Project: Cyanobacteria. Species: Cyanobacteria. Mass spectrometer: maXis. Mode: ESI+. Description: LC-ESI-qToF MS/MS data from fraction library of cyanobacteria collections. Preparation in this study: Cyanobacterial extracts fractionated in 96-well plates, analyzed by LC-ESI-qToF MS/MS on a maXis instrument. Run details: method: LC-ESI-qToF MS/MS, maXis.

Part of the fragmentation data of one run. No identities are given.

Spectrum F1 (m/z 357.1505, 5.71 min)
357.1467(9999)|354.2361(1245)|315.1864(607)|313.1802(567)|355.2411(520)|344.3052(473)|266.2468(449)|123.0782(433)|211.0442(433)|277.1706(425)|315.2244(425)|346.3098(402)|220.9214(386)|105.0699(370)|248.9163(370)|297.9820(370)|155.0859(363)|291.1876(355)|316.1226(355)|332.1641(355)|337.1815(347)|355.2846(347)|282.2769(339)|311.1983(339)|335.1817(323)|185.0296(315)|277.1342(315)|280.1942(315)

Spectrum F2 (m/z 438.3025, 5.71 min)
436.2765(9999)|357.1388(7743)|226.2110(5227)|405.3185(3507)|404.3123(3375)|125.1024(3244)|368.2896(3244)|325.1606(3178)|126.1272(3112)|220.9274(3112)|372.1844(3112)|360.2592(3046)|367.2094(3046)|339.2056(2780)|370.2210(2648)|373.1603(2648)|177.1053(2582)|261.0915(2582)|431.1941(2582)|128.1393(2450)|355.1211(2450)|288.9165(2384)|402.3076(2251)|436.2191(2185)|326.2659(2052)

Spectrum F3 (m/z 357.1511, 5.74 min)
357.1466(9999)|355.2451(1761)|355.2734(1036)|354.2388(912)|332.1902(510)|92.0555(479)|315.1784(433)|170.1612(402)|200.1439(402)|205.1303(402)|279.1961(394)|300.8238(371)|293.2158(348)|270.9864(332)|314.1790(332)|355.2055(332)|223.1372(325)|301.1932(325)|244.1386(317)|288.9305(317)|213.2071(309)|161.9899(301)|282.2835(301)|296.8636(301)|333.1871(301)|231.0915(294)|268.1337(294)|270.1385(294)

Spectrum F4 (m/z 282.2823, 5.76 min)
282.2787(9999)|280.2644(756)|212.1947(650)|223.9258(492)|270.1124(475)|139.1094(448)|198.1850(448)|156.1340(404)|177.1580(404)|226.2173(387)|124.8668(378)|242.1679(378)|202.9271(369)|213.2013(369)|172.0698(360)|180.0980(352)|266.7017(352)|279.2195(352)|122.1000(343)|167.1449(343)|261.9418(343)|125.1338(334)|149.0269(334)|184.8622(325)|195.1772(325)|171.1571(316)|184.1215(316)|203.0385(316)

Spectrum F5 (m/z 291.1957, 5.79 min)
291.1939(9999)|219.1753(3676)|275.1980(1308)|220.1746(1293)|289.2686(1012)|135.0801(841)|220.9371(810)|250.0388(779)|187.1502(763)|215.1380(748)|135.1137(732)|119.0849(685)|187.1148(685)|121.0661(669)|103.9408(654)|160.1310(654)|217.1541(654)|131.0840(623)|179.1429(608)|214.1146(608)|120.0565(592)|129.0648(592)|223.1251(592)|224.8945(592)|255.1760(592)|109.0629(576)|173.1258(576)|289.2957(576)

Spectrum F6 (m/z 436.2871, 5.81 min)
434.2636(9999)|404.3075(8610)|434.3138(7738)|274.1271(5565)|331.9899(5565)|357.1560(5477)|269.9842(5043)|339.9354(4958)|387.2315(4958)|424.7953(4870)|433.3042(4870)|332.3309(4697)|371.1496(4610)|341.1977(4261)|334.2239(4001)|421.6833(3913)|119.0857(3828)|343.1280(3828)|402.2891(3828)|407.1544(3740)|253.1924(3652)|338.2165(3652)|352.2799(3652)|395.6821(3652)|404.3560(3652)|351.1228(3564)|396.9936(3564)|226.1826(3479)

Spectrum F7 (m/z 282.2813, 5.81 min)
220.9332(9999)|203.0372(9816)|179.1240(8149)|97.0996(7966)|156.9903(7966)|163.1443(7779)|264.2235(7779)|184.1646(7593)|196.0285(7593)|255.0676(7593)|195.1700(7410)|198.1829(7223)|264.9973(7037)|279.1922(7037)|280.2374(7037)|219.1676(6854)|152.1528(6667)|237.2156(6485)|280.1175(6485)|266.2457(5742)

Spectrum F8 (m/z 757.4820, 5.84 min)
605.3885(9999)|753.4310(4898)|243.9392(3760)|388.2859(3691)|136.9625(3422)|755.6179(3288)|158.9616(3221)|292.1467(3087)|662.9529(3087)|711.0387(3087)|493.1287(3020)|194.1161(2953)|439.8501(2953)|357.1429(2886)|421.0339(2886)|490.2997(2886)|383.1808(2819)|450.2715(2752)|667.3212(2752)|279.1656(2685)|433.8846(2685)|607.4367(2685)|674.2079(2685)|687.0540(2685)|98.9772(2618)|168.1031(2618)|376.2038(2618)|754.4733(2618)

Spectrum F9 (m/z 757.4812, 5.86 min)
757.4744(9999)|375.2220(1428)|753.4989(699)|376.2251(662)|755.4319(586)|357.1402(526)|292.1427(496)|605.3863(399)|648.3572(368)|721.2919(346)|333.2024(338)|664.4656(338)|734.9762(338)|587.3416(331)|598.7365(331)|652.0519(331)|224.0624(316)|606.2943(316)|612.8052(316)|754.3358(316)|182.0877(308)|492.0906(308)|697.4435(308)|702.8891(308)|755.3718(308)|334.2568(301)|404.1000(301)|157.0652(293)

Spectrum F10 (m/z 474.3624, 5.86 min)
246.1854(9999)|360.2522(8756)|438.2976(7814)|369.1349(5408)|260.1985(4337)|436.2780(3951)|162.1249(3090)|472.2605(2790)|352.1357(2748)|439.3087(2533)|428.1772(2446)|148.1101(2362)|247.1879(2362)|429.1772(2275)|392.1478(2233)|187.1065(2147)|399.2654(2104)|437.2909(2104)|260.0795(2060)|238.0809(1976)|322.2386(1976)|258.1778(1931)|327.1951(1931)|357.1343(1931)|131.0804(1889)|183.1340(1889)|347.1511(1889)|370.1380(1889)

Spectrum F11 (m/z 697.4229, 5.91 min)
697.4147(9999)|584.3296(1827)|597.3759(1472)|585.3338(863)|586.3394(850)|487.2772(825)|281.1416(774)|681.4871(736)|176.0794(710)|402.3022(698)|275.1337(660)|284.2336(647)|357.1471(622)|511.4261(622)|647.5020(609)|369.1425(596)|425.1302(584)|585.3858(584)|693.2827(584)|225.1455(571)|694.4714(571)|218.9206(558)|236.9280(558)|493.8944(558)|587.3318(558)|644.2496(558)|348.2242(546)|362.9811(546)

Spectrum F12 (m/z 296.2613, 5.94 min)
296.2572(9999)|102.0914(1192)|151.0038(561)|282.2873(532)|280.2640(522)|281.1748(493)|226.1799(473)|258.2886(473)|145.0686(463)|136.1184(453)|158.9342(443)|215.8656(443)|257.2461(443)|262.9637(443)|161.1322(424)|256.1594(424)|153.0923(414)|171.1049(404)|219.0934(404)|262.9153(404)|275.9099(404)|159.1224(384)|168.1420(384)|279.1959(384)|128.0685(374)|128.1429(374)|147.0845(374)|161.0969(374)

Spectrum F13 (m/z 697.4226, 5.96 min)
697.4142(9999)|584.3293(2805)|585.3336(1188)|586.3342(340)|220.0951(221)|402.2894(208)|487.2773(203)|274.1437(175)|243.9395(165)|488.2842(157)|587.3417(157)|403.2971(152)|659.3664(142)|330.2123(140)|455.1252(132)|477.2589(129)|215.1469(117)|266.2791(117)|589.3073(117)|377.3905(114)|390.2696(114)|601.8437(114)|359.2669(112)|480.1641(109)|585.4350(109)|301.1725(107)|387.2197(107)|445.8275(107)

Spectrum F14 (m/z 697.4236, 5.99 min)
584.3314(9999)|585.3335(4049)|274.1396(1733)|487.2776(1527)|402.2982(916)|220.0898(898)|586.3394(682)|597.4213(592)|460.2389(548)|333.1792(539)|597.3615(530)|357.1458(494)|587.3401(494)|584.0825(476)|158.9604(431)|695.7424(431)|319.2448(422)|542.6580(422)|694.3466(422)|256.1404(413)|226.9498(404)|680.8192(404)|135.0547(395)|371.1603(395)|560.8766(386)|627.9505(386)|476.2352(377)|499.3453(377)

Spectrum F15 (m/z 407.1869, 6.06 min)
407.1812(9999)|404.3148(2018)|405.3158(1499)|323.2527(1395)|405.2647(1232)|405.1844(950)|298.1169(861)|307.1922(846)|327.6931(846)|204.1511(786)|135.1220(698)|195.0967(682)|217.1458(668)|329.0672(668)|367.0236(668)|404.2617(668)|389.2799(653)|401.2814(653)|266.1691(638)|273.9106(623)|171.1338(608)|345.2005(608)|384.1565(608)|387.1583(594)|158.0624(579)|212.1276(564)|392.6920(564)|121.0357(549)

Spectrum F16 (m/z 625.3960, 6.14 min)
625.3931(9999)|371.1634(1985)|226.9650(1167)|623.3161(1128)|355.6658(973)|349.1981(953)|133.0453(914)|609.3672(914)|476.1299(895)|346.3142(875)|372.1620(875)|357.1406(856)|450.2025(856)|493.1358(856)|242.9335(837)|330.2739(837)|90.9722(817)|318.8575(817)|235.1287(798)|583.7499(778)|189.0914(759)|246.1861(759)|328.2226(759)|455.2273(759)|287.1707(701)|354.8593(701)|489.0102(701)|608.8466(701)

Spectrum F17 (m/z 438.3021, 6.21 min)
438.2961(9999)|436.2806(2810)|421.2935(906)|436.2217(846)|325.0349(815)|301.1788(785)|266.1585(740)|321.6635(740)|211.0326(710)|435.7717(695)|105.0637(680)|127.0466(680)|141.1210(649)|297.1167(634)|338.2131(634)|290.2135(619)|404.3079(619)|274.1172(604)|277.2169(604)|211.0615(589)|243.1439(589)|175.1322(574)|339.2091(574)|402.2974(574)|226.9555(559)|313.1921(559)|420.2826(559)|435.2692(559)

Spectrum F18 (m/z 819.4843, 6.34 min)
421.2308(9999)|422.2318(1614)|321.1382(1306)|423.2334(709)|146.9826(606)|396.7004(470)|395.2034(427)|415.1614(384)|147.1109(376)|186.0979(367)|321.0856(367)|203.0483(359)|322.0850(359)|417.0249(359)|148.9756(350)|336.9294(341)|286.0178(333)|489.2998(333)|420.0462(324)|698.1324(324)|703.3431(324)|322.1462(316)|689.6913(316)|375.1855(307)|778.9547(307)|290.2510(299)|371.1616(299)|424.8883(248)

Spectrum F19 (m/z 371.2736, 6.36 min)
371.2696(9999)|160.0741(4497)|177.1009(2903)|159.0908(2129)|353.2520(1420)|132.0790(1124)|164.8904(611)|301.1169(568)|270.1414(502)|178.1029(480)|175.1402(458)|283.2041(448)|131.9180(437)|328.1969(437)|329.1964(437)|132.0429(426)|369.2995(426)|328.0346(415)|369.2491(415)|95.0857(404)|133.0819(404)|310.1039(404)|351.2797(404)|369.1879(404)|142.0614(393)|275.1267(393)|339.1911(393)|254.2103(382)

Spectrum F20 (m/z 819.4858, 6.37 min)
421.2303(9999)|422.2347(2842)|321.1376(1139)|322.1426(675)|271.1302(531)|332.9083(487)|615.3455(487)|394.2426(476)|532.3583(464)|777.0450(464)|279.0494(453)|288.9234(453)|146.9827(442)|421.1198(442)|751.9680(442)|301.1721(431)|411.1645(431)|613.7419(431)|181.0954(420)|221.0572(420)|194.1161(409)|321.1963(409)|242.1861(398)|423.2668(398)|193.0085(387)|210.1547(387)|225.1452(387)|393.2498(387)

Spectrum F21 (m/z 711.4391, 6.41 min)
711.4293(9999)|598.3449(1731)|599.3455(828)|234.1089(273)|274.1404(216)|501.2936(175)|490.2490(157)|600.3549(152)|611.3676(112)|393.2497(110)|235.1103(105)|611.3992(104)|387.2246(99)|507.1407(90)|502.2982(85)|601.3516(85)|554.3669(65)|620.9275(64)|491.2544(62)|226.8508(60)|247.1768(60)|575.3594(60)|584.3433(60)|624.9662(59)|695.4901(59)|217.0984(57)|531.7524(57)|692.5119(56)

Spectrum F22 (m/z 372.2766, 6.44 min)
160.0752(9999)|372.2736(9094)|159.0901(7935)|177.1022(7520)|130.0676(4796)|152.9397(4215)|187.0142(4134)|131.0714(4051)|353.1552(3968)|162.1317(3721)|129.0558(3471)|113.1201(3388)|118.0629(3305)|132.0746(3305)|175.1456(3225)|203.0829(3225)|250.9146(3225)|353.2585(3225)|293.3247(3141)|121.0991(3058)|364.7046(2975)|153.0061(2892)|329.2043(2811)

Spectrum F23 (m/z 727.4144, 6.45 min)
393.2484(9999)|394.2545(1378)|614.3142(1200)|277.2207(1089)|395.2590(1089)|712.4756(1044)|636.7842(1022)|508.3025(978)|696.1046(956)|616.3388(933)|401.2727(866)|594.7261(866)|614.3538(866)|724.9000(844)|360.2521(822)|371.1538(822)|445.0041(822)|449.2168(822)|617.3095(822)|173.1285(800)|274.8893(800)|373.1607(800)|433.3008(800)|551.7180(800)|566.4335(800)|160.1207(778)|708.2719(778)|375.2335(711)

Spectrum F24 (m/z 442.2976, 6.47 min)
442.2917(9999)|165.1308(1378)|237.0136(1133)|361.2008(1000)|221.1376(956)|439.7670(956)|372.2653(933)|245.1314(889)|424.3099(889)|347.3294(867)|373.1564(867)|354.2443(845)|440.3174(845)|425.3251(822)|313.1608(800)|345.3071(800)|371.1567(711)|395.2687(689)|288.9238(533)

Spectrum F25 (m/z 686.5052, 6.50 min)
228.1581(9999)|354.2390(6938)|355.2355(4633)|297.2168(4257)|212.1270(4123)|325.2111(3857)|194.1159(3437)|456.3055(3037)|365.2424(2727)|184.1292(2505)|195.1224(2439)|343.2197(2129)|252.1594(1929)|479.2975(1907)|224.1588(1885)|326.2217(1485)|435.2975(1442)|155.0761(1420)|365.2366(1396)|661.4462(1396)|298.2167(1330)|356.2399(1286)|357.3188(1197)|117.0680(1153)|279.0594(1131)|601.1744(1108)|366.2386(1086)|102.0622(1042)

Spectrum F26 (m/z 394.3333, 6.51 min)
317.2039(9999)|382.1878(3681)|168.0291(2720)|363.1776(2639)|351.1452(2360)|295.1761(2321)|392.2246(2240)|332.2620(2201)|364.3126(2120)|285.1633(2040)|156.9928(1961)|213.0207(1961)|303.1465(1961)|364.7116(1961)|321.2210(1920)|364.1987(1920)|374.1788(1920)|392.3093(1880)|111.0764(1841)|330.2117(1800)|370.1367(1800)|378.3338(1800)|381.2118(1800)|383.2040(1800)|153.0379(1760)|318.2110(1721)|372.6874(1721)|385.6782(1721)

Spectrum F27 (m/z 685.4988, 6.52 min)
354.2386(9999)|184.1291(6074)|194.1169(5092)|325.2191(4065)|212.1274(3737)|228.1584(3037)|297.2100(2617)|438.2938(2477)|286.1961(2383)|355.2398(2383)|671.4354(2383)|364.2138(2242)|135.0774(2196)|224.1517(2196)|295.1269(2149)|647.2982(2103)|147.1205(2055)|298.2191(2055)|435.2875(2055)|394.2660(2009)|457.3010(2009)|654.0150(1963)|661.4591(1963)|196.1317(1915)|214.1376(1915)|549.3821(1915)|255.1344(1869)|393.2234(1822)

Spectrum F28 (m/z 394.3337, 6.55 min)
392.3160(9999)|318.2180(6809)|317.2079(6701)|136.0578(6370)|267.1855(5381)|372.6719(5381)|373.6878(5381)|280.0774(5273)|386.7537(5273)|333.2094(5162)|392.2268(4942)|202.1278(4834)|391.1972(4834)|251.1696(4723)|313.2026(4723)|119.0835(4615)|326.2128(4615)|288.0576(4503)|330.8014(4503)|158.1169(4395)|159.1196(4395)|313.1745(4284)|378.1131(4284)|198.0260(4176)|95.0856(4064)|225.8773(4064)|235.1936(4064)|360.1872(4064)

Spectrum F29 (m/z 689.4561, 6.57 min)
689.4482(9999)|687.4294(6816)|575.3375(1401)|574.3456(1269)|234.1087(1136)|576.3529(1061)|317.1998(966)|455.1635(966)|336.9080(928)|373.8956(928)|289.9328(909)|656.4209(890)|134.0159(871)|174.0674(852)|371.1643(852)|419.1866(852)|239.1389(833)|296.2158(833)|552.2419(833)|263.1510(814)|349.2352(814)|464.2701(814)|622.2331(814)|147.0821(795)|250.1417(795)|365.2066(795)|570.8715(795)|267.8990(776)

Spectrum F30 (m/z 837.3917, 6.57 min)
835.3754(9999)|837.3846(9296)|605.3901(2580)|375.2266(1992)|606.3848(1727)|661.4022(1423)|644.0071(1138)|376.2316(987)|719.5622(968)|696.3622(911)|823.4521(816)|138.0480(778)|363.1935(778)|166.1248(759)|418.3353(759)|633.3037(759)|741.2499(721)|756.4729(721)|372.0580(702)|730.4411(683)|159.1175(664)|589.3943(664)|692.0674(664)|694.4099(664)|694.2617(645)|371.1622(550)|393.2253(474)
